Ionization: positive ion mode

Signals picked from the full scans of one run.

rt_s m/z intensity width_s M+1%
376 538.248 2.2e4 2 28
376 555.234 9.5e3 2 20
376 484.253 8.7e3 2 50
376 288.600 8.6e3 2 -
376 247.633 7.9e3 3 -
376 329.209 7.8e3 2 -
376 365.133 7.6e3 3 23
376 265.596 6.9e3 2 -
376 560.224 6.2e3 2 -
376 375.204 6.1e3 2 22
376 467.207 6.0e3 2 -
376 380.334 4.8e3 2 -
376 390.338 4.5e3 3 -
376 353.164 4.0e3 2 -
376 622.199 3.9e3 2 -
376 165.105 3.8e3 2 -
376 561.146 3.8e3 2 -
376 577.216 3.4e3 2 -
376 133.084 2.7e3 1 -
377 454.790 2.4e4 2 -
377 490.225 2.1e4 2 21
377 433.232 1.5e4 3 20
377 472.214 1.2e4 3 -
377 492.743 1.2e4 2 -
377 465.278 8.1e3 2 58
377 510.214 7.6e3 3 40
377 929.551 5.8e3 2 50
377 431.187 5.7e3 3 -
377 718.883 5.7e3 1 -
377 436.495 5.1e3 2 -
377 238.633 4.3e3 2 -
377 691.463 3.7e3 3 -
377 476.498 3.6e3 1 -
377 967.510 3.1e3 2 -
377 282.277 1.8e4 2 -
377 603.297 1.6e4 2 -
377 907.577 1.2e4 2 41
377 259.147 1.2e4 4 -
377 393.239 5.6e3 3 -
377 513.262 2.5e4 2 38
377 739.903 1.0e4 2 71
377 505.275 8.9e3 2 53
377 988.067 5.6e3 2 -
377 342.513 4.6e3 2 50
377 744.952 3.6e3 3 81
377 731.915 3.2e3 2 96
378 971.596 1.4e4 2 -
378 993.121 1.2e4 2 39
378 752.942 1.1e4 3 80
378 301.633 1.1e4 2 -
378 472.769 1.1e4 2 -
378 463.763 7.9e3 3 49
378 494.517 7.4e3 1 -
378 760.927 6.1e3 3 70
378 474.751 5.7e3 3 -
378 506.279 5.3e3 2 -
378 973.600 3.4e3 2 -
378 218.983 2.9e3 2 -
378 729.418 2.8e3 4 -
378 343.197 2.7e3 3 -
378 482.737 1.1e4 4 43
378 582.299 6.4e3 2 -
378 792.432 6.2e3 3 34
378 990.121 6.0e3 2 -
378 982.129 5.9e3 2 78
378 318.611 5.6e3 2 34
378 647.438 5.2e3 4 38
378 450.354 5.1e3 3 29
378 540.317 4.0e3 3 -
378 833.184 3.0e3 2 -
378 412.770 2.8e3 2 -
378 464.780 2.8e3 3 -
378 259.658 2.2e4 3 44
378 503.283 1.6e4 3 -
378 565.316 5.7e3 4 -
378 685.393 5.7e3 3 33
378 837.843 4.4e3 2 146
378 660.492 3.8e3 2 -
378 295.643 3.4e3 4 -
378 784.461 3.0e3 4 -
379 500.858 2.4e4 2 -
379 499.471 2.2e4 2 -
379 499.581 2.2e4 2 -
379 269.647 2.0e4 4 -
379 517.313 1.8e4 3 -
379 763.263 1.7e4 2 89
379 599.690 1.5e4 1 -
379 992.241 1.5e4 2 -
379 269.160 1.3e4 4 -
379 522.795 1.1e4 3 27
379 297.149 1.1e4 4 -
379 485.779 1.0e4 3 -
379 516.047 8.9e3 2 -
379 342.336 8.7e3 4 26
379 992.105 8.6e3 1 -
379 500.983 8.5e3 2 -
379 926.519 7.6e3 3 45
379 997.676 6.8e3 3 -
379 796.973 6.7e3 3 -
379 992.402 6.4e3 1 -
